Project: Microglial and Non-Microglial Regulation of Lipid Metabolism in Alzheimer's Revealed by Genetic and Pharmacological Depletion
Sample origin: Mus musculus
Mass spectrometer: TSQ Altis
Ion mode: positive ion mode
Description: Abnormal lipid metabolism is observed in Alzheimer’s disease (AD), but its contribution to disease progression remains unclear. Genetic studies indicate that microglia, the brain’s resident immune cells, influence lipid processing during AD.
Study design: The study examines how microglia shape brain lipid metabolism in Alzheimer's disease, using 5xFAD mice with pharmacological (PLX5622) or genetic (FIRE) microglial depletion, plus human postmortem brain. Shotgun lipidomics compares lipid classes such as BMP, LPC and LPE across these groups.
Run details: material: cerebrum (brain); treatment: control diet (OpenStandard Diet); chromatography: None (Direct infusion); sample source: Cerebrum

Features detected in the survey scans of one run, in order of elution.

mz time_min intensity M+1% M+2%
949.8 0.70 2.1e5 - -
926.0 0.70 2.0e5 - -
952.3 0.70 2.0e5 - -
867.2 0.70 2.0e5 - -
947.2 0.70 1.9e5 - -
881.9 0.70 1.9e5 - -
715.9 0.72 3.3e5 - -
940.6 0.72 2.5e5 - -
880.3 0.72 2.1e5 - -
929.0 0.72 1.9e5 - -
885.9 0.73 3.0e5 - -
650.9 0.73 2.1e5 - -
729.1 0.73 1.9e5 - -
999.4 0.75 2.1e5 - -
995.7 0.75 2.0e5 - -
778.3 0.77 4.3e5 - -
884.9 0.77 3.1e5 - -
899.3 0.77 3.0e5 - -
844.0 0.77 2.7e5 - -
873.6 0.77 2.4e5 - -
707.0 0.77 2.3e5 - -
896.4 0.77 2.2e5 - -
641.8 0.77 2.1e5 - -
935.7 0.77 2.1e5 - -
635.3 0.77 2.0e5 - -
749.4 0.78 4.5e5 - -
653.7 0.78 3.0e5 - -
870.7 0.78 3.0e5 - -
555.7 0.78 2.1e5 - -
655.2 0.78 2.0e5 - -
721.4 0.80 3.1e5 - -
871.3 0.80 2.8e5 - -
862.7 0.80 2.8e5 - -
576.5 0.80 2.7e5 - -
515.4 0.80 2.1e5 - -
675.8 0.80 2.0e5 - -
945.4 0.80 2.0e5 - -
621.4 0.82 2.8e5 - -
955.0 0.82 2.2e5 - -
628.8 0.82 2.0e5 - -
